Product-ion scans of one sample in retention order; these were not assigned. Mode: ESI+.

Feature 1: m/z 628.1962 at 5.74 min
171.079 11
223.063 39
224.067 11
270.933 12
281.052 33
282.047 16
285.012 29
287.006 13
297.090 33
299.063 20
342.034 15
355.074 100
356.072 33
359.027 13
360.041 15
371.103 90
372.103 14
373.102 24
429.088 27
430.096 15
445.126 20
446.119 11

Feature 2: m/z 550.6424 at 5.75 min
140.072 76
223.079 57
223.100 60
279.003 100
286.003 69
288.221 71
298.352 60
300.308 76
304.814 52
317.091 79
341.033 71
354.272 76
381.153 81
381.308 88
393.871 67
410.128 95
429.383 71
494.744 50
511.318 52
513.235 55
528.120 86
548.276 52

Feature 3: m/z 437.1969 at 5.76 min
80.946 9
125.090 10
133.960 10
177.092 8
180.000 5
197.085 14
212.992 12
276.209 12
300.290 8
307.263 7
310.173 8
321.153 8
325.161 7
331.918 7
435.234 5
437.192 100

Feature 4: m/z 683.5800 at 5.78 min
80.943 5
81.030 9
218.922 7
258.134 6
300.803 6
346.795 6
350.777 7
351.136 8
353.286 100
353.815 7
354.291 59
356.289 7
391.267 8
405.340 8
427.253 8
497.071 7
500.133 6
527.109 6
530.196 5
569.399 5
572.297 6
681.371 14

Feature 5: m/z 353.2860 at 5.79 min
85.042 7
85.100 10
93.036 7
99.061 8
109.097 6
117.076 9
121.068 8
131.087 14
145.099 4
147.084 7
149.103 7
295.289 6
313.259 7
313.300 9
328.911 7
331.305 100
331.797 5
332.314 14
349.315 19
351.169 7
351.221 7
351.388 6

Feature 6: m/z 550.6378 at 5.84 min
80.947 72
158.967 48
160.118 48
161.018 64
182.137 55
184.890 59
190.897 91
217.116 57
270.921 55
288.906 50
298.344 100
306.156 48
325.749 81
331.292 55
345.797 48
384.866 100
409.184 52
509.345 48
510.737 66
512.126 50
545.390 64
548.323 60

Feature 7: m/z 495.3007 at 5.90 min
121.098 6
158.966 5
177.877 6
187.951 7
216.966 6
277.305 8
282.821 6
284.811 5
292.941 6
315.155 6
324.288 4
343.130 8
363.134 5
386.939 6
408.788 13
426.799 5
427.795 8
453.789 6
457.066 4
459.363 7
474.323 7
495.305 100

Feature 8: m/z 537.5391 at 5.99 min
80.945 18
232.811 8
276.001 8
281.298 39
282.282 100
283.283 46
299.307 40
301.318 7
324.902 10
328.224 11
378.238 7
394.727 7
415.812 11
419.777 10
429.778 8
453.775 14
471.792 8
489.806 25
494.980 9
534.603 7
535.326 15
537.545 72

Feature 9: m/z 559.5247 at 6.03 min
107.966 2
188.902 2
190.861 1
190.904 1
200.954 1
281.274 1
284.940 1
296.163 1
333.880 1
343.774 2
344.779 1
347.795 1
372.849 1
396.721 1
407.774 1
431.303 1
441.312 1
464.699 2
512.744 2
557.440 14
557.510 1
559.519 100

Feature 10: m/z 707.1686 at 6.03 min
80.947 5
82.944 6
184.888 5
214.933 5
239.095 5
257.958 4
297.083 5
300.941 7
341.021 4
342.722 5
361.024 10
365.109 5
372.104 7
374.733 5
393.051 5
446.094 6
459.150 5
533.497 5
570.943 8
636.971 6
663.466 6
707.170 100

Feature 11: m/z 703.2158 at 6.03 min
223.064 100
235.095 25
266.995 43
281.051 38
283.055 29
285.013 45
297.084 91
298.086 43
299.061 65
339.107 25
355.071 33
356.075 34
359.029 59
371.102 67
371.820 29
375.098 25
429.097 31
445.114 60
446.116 40
537.152 26
556.963 25
587.351 59

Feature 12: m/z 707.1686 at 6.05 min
189.029 1
222.094 1
224.065 1
225.037 1
225.059 1
225.885 2
226.862 2
268.003 1
281.050 1
300.081 1
355.067 3
356.066 3
357.055 2
358.071 2
371.110 2
373.099 3
430.098 1
431.087 2
445.120 2
447.116 3
448.116 2
707.170 100

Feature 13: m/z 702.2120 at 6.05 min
149.049 13
160.959 11
223.068 65
281.050 35
284.995 18
299.063 46
306.832 14
341.014 15
343.012 21
355.069 62
356.072 16
359.031 15
360.041 12
370.967 13
371.052 15
371.105 100
372.105 38
373.107 18
429.091 59
445.125 23
447.112 29
560.521 18

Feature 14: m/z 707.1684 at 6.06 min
151.041 2
167.053 3
184.079 2
208.898 2
223.057 3
225.057 4
284.815 2
297.080 2
301.064 2
355.071 5
356.075 4
371.100 6
372.105 5
373.098 7
404.047 2
431.086 3
447.122 4
516.173 2
533.703 4
548.718 3
644.016 3
707.169 100

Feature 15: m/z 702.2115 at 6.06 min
223.064 64
225.041 15
237.126 19
247.956 12
281.052 20
285.011 15
297.085 26
299.059 15
342.018 13
355.070 100
356.070 16
371.106 55
374.091 18
417.052 15
429.077 24
430.097 19
447.121 26
465.853 12
559.508 17
561.690 13
653.384 12
698.453 15

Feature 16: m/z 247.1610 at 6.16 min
80.934 6
124.087 100
125.088 8
165.113 4
183.973 5
206.141 13

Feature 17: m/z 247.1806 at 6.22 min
83.059 6
107.963 5
124.051 5
124.086 100
148.086 4
149.089 5
165.112 11
185.889 6
206.116 6
206.136 8

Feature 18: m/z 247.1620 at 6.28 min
75.024 6
80.946 14
124.087 100
125.091 14
148.087 10
159.114 5
165.119 6
189.118 6
206.143 8
237.886 4

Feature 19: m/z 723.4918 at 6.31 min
495.269 5
551.326 8
607.388 10
608.388 6
663.454 22
664.458 9
685.299 4
685.437 100
686.440 39
687.435 6

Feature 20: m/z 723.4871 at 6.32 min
495.263 6
551.328 7
607.389 7
663.453 18
685.436 100
686.440 38
687.430 7

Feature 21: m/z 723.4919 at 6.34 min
439.203 4
495.260 5
551.330 6
552.334 5
607.392 6
663.449 13
664.459 10
685.436 100
686.438 28
687.439 9

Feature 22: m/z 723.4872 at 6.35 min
551.329 7
607.393 12
663.455 19
664.458 10
685.437 100
686.436 30
687.444 6

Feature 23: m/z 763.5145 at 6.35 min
101.044 12
101.070 100
102.067 11
149.047 20
200.859 11
239.100 11
282.093 13
345.764 11
355.060 14
395.278 10
429.085 16
432.693 10
461.823 11
462.745 10
504.093 11
552.604 11
595.229 11
613.185 14
645.337 15
700.009 15
721.368 16
761.225 10

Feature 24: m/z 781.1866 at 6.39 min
118.087 5
164.904 4
168.055 4
190.903 5
262.051 4
299.066 5
300.062 6
355.066 7
355.162 4
356.062 7
359.033 13
361.025 5
371.103 9
372.109 10
373.101 8
374.092 7
415.029 5
446.120 4
520.155 5
613.343 5
663.466 4
781.185 100

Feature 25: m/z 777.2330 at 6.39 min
185.887 16
224.067 21
268.004 19
281.049 57
283.052 27
286.011 27
299.064 94
301.067 25
355.072 77
356.080 17
357.070 32
360.030 17
371.104 100
372.105 30
410.783 18
429.095 54
430.114 19
445.120 34
447.127 20
503.113 47
658.351 20
746.513 16

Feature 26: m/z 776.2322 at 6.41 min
167.059 20
223.063 29
267.002 15
281.054 17
285.016 14
299.065 58
341.013 12
355.069 79
356.073 37
357.076 23
359.029 19
361.027 12
371.105 100
372.101 28
373.096 51
391.117 12
429.095 59
430.095 16
445.125 21
446.131 33
447.125 14
507.106 15

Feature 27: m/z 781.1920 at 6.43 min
107.967 46
191.905 34
223.069 32
235.174 37
251.135 33
296.825 33
299.067 57
342.022 59
355.066 32
356.069 69
357.072 100
371.102 56
372.102 56
373.108 49
375.110 37
405.757 33
439.207 39
471.104 34
551.090 33
560.519 37
574.844 41
730.955 34

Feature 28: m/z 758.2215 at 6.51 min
149.046 15
208.033 13
221.087 13
225.043 25
239.097 34
281.051 29
282.054 15
299.065 85
300.067 18
301.058 13
341.018 13
355.073 44
357.086 12
359.027 15
360.029 16
415.036 15
429.088 32
430.096 13
503.108 50
504.110 46
505.102 20
758.224 100

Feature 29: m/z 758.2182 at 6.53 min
221.084 29
239.097 31
281.051 28
282.050 14
283.051 18
299.063 91
300.064 20
301.066 12
326.968 23
341.020 21
355.074 29
359.030 30
415.034 16
416.036 25
429.091 50
430.089 34
431.090 25
503.102 50
504.106 41
505.104 22
506.122 13
758.219 100

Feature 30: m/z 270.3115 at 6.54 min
80.946 62
124.084 50
138.052 73
157.083 75
187.225 79
190.004 100
190.049 52
191.998 42
254.254 44

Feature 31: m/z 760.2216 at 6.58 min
221.089 15
225.046 24
239.097 56
281.055 34
299.064 74
300.062 22
301.060 36
326.965 18
341.019 45
355.073 57
357.073 25
359.030 53
415.041 69
416.036 21
429.090 54
430.087 39
431.093 16
503.104 38
504.108 28
505.108 30
758.221 100
760.227 89

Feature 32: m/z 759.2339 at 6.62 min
149.044 19
221.086 25
222.087 14
239.100 18
254.830 15
281.046 38
299.061 100
300.062 22
301.059 15
341.014 29
342.021 23
355.073 55
356.072 18
359.032 19
415.038 34
429.094 54
430.090 15
503.109 60
504.113 22
505.110 30
506.110 14
759.223 84

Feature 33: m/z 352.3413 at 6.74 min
83.086 8
87.064 7
120.093 6
122.034 11
139.145 10
146.073 9
189.171 13
193.140 7
217.202 13
230.141 7
249.105 7
284.824 7
295.106 15
309.304 8
311.295 9
313.237 8
329.325 100
330.337 15
333.193 8
347.343 7
348.343 8
352.341 38

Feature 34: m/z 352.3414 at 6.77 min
75.024 20
80.947 20
87.063 21
88.062 11
90.060 11
90.976 24
99.060 21
100.060 11
111.114 11
115.095 11
133.106 13
134.103 11
176.034 11
199.189 11
203.183 12
231.213 11
249.257 11
277.152 11
329.324 100
330.324 35
331.317 11
352.343 53

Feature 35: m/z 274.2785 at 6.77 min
135.959 8
216.107 8
256.260 10
274.276 100

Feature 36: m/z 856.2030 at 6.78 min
190.927 17
192.999 18
198.023 17
223.059 17
237.014 20
243.946 16
244.932 16
251.138 17
267.000 31
274.874 22
300.061 21
300.820 23
358.074 39
359.074 16
371.105 17
374.109 24
447.123 19
512.669 18
517.481 27
674.783 20
779.592 18
856.198 100

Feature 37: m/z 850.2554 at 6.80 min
207.034 17
266.999 28
281.055 28
285.013 24
298.080 18
299.063 24
299.092 13
300.064 14
343.034 14
355.074 100
356.069 52
357.080 16
359.037 19
371.104 95
372.106 21
373.100 33
429.100 35
430.089 28
445.118 67
446.120 24
447.117 12
503.103 13

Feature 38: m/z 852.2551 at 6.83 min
80.941 14
223.063 33
224.063 16
268.995 19
297.090 24
299.063 35
341.018 20
355.070 100
356.074 41
357.061 24
371.100 90
372.096 26
373.100 24
389.118 15
429.096 18
445.125 36
446.133 15
447.123 20
504.114 15
514.804 16
520.900 15
850.249 19

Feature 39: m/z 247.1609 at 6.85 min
80.943 12
82.943 5
124.087 100
124.110 5
125.089 10
144.009 6
148.084 5
181.960 4
217.886 5

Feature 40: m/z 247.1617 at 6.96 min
80.945 12
124.087 100
125.089 5
148.092 4
163.961 4
187.893 4
189.116 10
235.887 8

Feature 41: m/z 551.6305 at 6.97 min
80.947 15
82.944 14
95.088 11
210.989 8
242.853 8
252.061 9
265.916 9
266.844 14
268.997 8
280.265 7
284.822 9
298.348 15
315.078 7
358.717 10
381.278 9
386.174 7
427.341 7
469.839 8
475.393 7
515.949 12
548.623 8
551.635 100

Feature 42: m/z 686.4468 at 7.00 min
177.020 18
184.898 17
190.905 37
196.864 18
255.874 16
256.817 17
357.045 19
418.724 15
420.868 16
498.221 16
519.680 14
520.752 15
524.638 20
572.558 15
574.912 20
622.958 16
631.978 22
644.028 16
648.985 15
683.727 15
684.218 15
686.444 100

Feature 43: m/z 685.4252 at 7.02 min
198.880 8
216.928 11
226.960 7
250.192 6
252.884 7
286.902 6
296.058 7
311.124 7
313.077 7
346.090 7
362.892 7
373.185 8
394.765 6
436.746 7
437.219 7
457.716 7
478.989 7
517.850 6
560.787 6
572.918 7
683.468 7
685.435 100

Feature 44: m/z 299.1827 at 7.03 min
82.944 6
90.977 28
141.997 14
184.898 8
191.990 6
253.176 6
282.271 8
297.253 11
299.181 100

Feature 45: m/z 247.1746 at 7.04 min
107.905 8
124.086 100
125.089 6
132.983 4
148.086 6
165.113 18
189.114 4
193.128 10
206.141 9

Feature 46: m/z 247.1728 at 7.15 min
80.946 7
90.976 7
124.088 100
126.016 5
148.086 15
166.114 9
189.111 7
247.173 20

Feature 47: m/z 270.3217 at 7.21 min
157.992 26
184.203 34
186.220 100
187.224 26
212.963 31
224.986 20
242.239 20

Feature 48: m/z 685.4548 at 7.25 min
124.086 63
168.966 75
223.070 61
240.981 52
288.813 54
300.880 55
332.068 64
343.238 46
348.796 91
357.081 46
386.785 46
396.721 48
399.767 64
453.847 59
490.672 50
529.187 100
542.861 48
548.987 57
569.396 57
627.830 52
683.437 71
683.642 70

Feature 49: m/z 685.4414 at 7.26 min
226.950 7
270.872 8
271.165 6
281.727 8
330.845 12
342.886 7
344.218 6
377.004 7
390.808 10
418.844 7
430.948 7
457.040 8
466.807 6
514.840 8
516.772 6
541.286 7
547.010 8
556.907 6
603.013 7
683.364 6
683.525 6
685.437 100

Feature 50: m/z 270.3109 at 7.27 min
80.946 65
135.002 72
166.992 56
172.090 100
186.228 81
190.004 70

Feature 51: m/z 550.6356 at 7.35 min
80.947 6
113.060 4
174.051 3
180.171 3
212.876 3
216.928 11
243.942 7
248.931 3
253.101 4
258.831 3
276.888 5
282.275 3
287.088 3
298.345 8
299.123 3
299.347 5
345.002 4
347.059 4
410.807 3
413.803 3
548.630 3
550.628 100

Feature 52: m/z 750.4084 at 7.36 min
184.886 11
204.993 11
258.829 10
281.852 8
309.144 9
384.112 9
384.858 11
411.000 8
417.774 10
443.271 11
513.722 9
538.700 9
580.702 8
652.914 8
655.935 9
693.367 10
694.358 10
709.387 100
710.385 38
711.390 22
712.378 29
747.023 9

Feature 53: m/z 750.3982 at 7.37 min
90.976 15
218.922 25
221.984 13
238.963 11
331.151 16
340.800 11
368.828 12
387.246 11
389.123 12
394.898 13
418.728 13
420.878 12
445.960 13
555.111 12
693.320 12
693.359 29
695.369 21
709.381 82
710.382 52
711.374 100
712.387 17
713.391 14

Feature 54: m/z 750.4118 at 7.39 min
218.920 12
382.776 6
405.215 6
439.878 6
471.160 8
498.913 7
499.255 7
502.099 6
517.660 6
524.778 6
546.858 7
584.860 6
605.021 6
693.345 20
694.344 8
709.317 7
709.378 100
709.515 6
710.377 35
711.383 66
712.375 8
712.409 7

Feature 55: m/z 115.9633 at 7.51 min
75.947 9
77.938 7
84.935 6
98.958 5
102.945 12
104.935 6
106.939 6
115.963 100

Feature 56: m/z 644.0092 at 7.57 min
232.924 10
278.814 8
347.837 10
367.889 10
371.442 8
383.721 13
456.758 8
507.740 7
508.597 11
511.845 5
516.869 6
523.094 12
523.713 14
532.524 6
540.970 9
555.719 6
572.182 10
574.698 6
625.704 10
632.721 6
641.752 10
644.006 100

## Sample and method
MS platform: maXis
Study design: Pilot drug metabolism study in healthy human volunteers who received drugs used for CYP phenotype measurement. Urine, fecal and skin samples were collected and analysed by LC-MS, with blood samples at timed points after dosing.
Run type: blank
Study: DrugMetabolism
Repository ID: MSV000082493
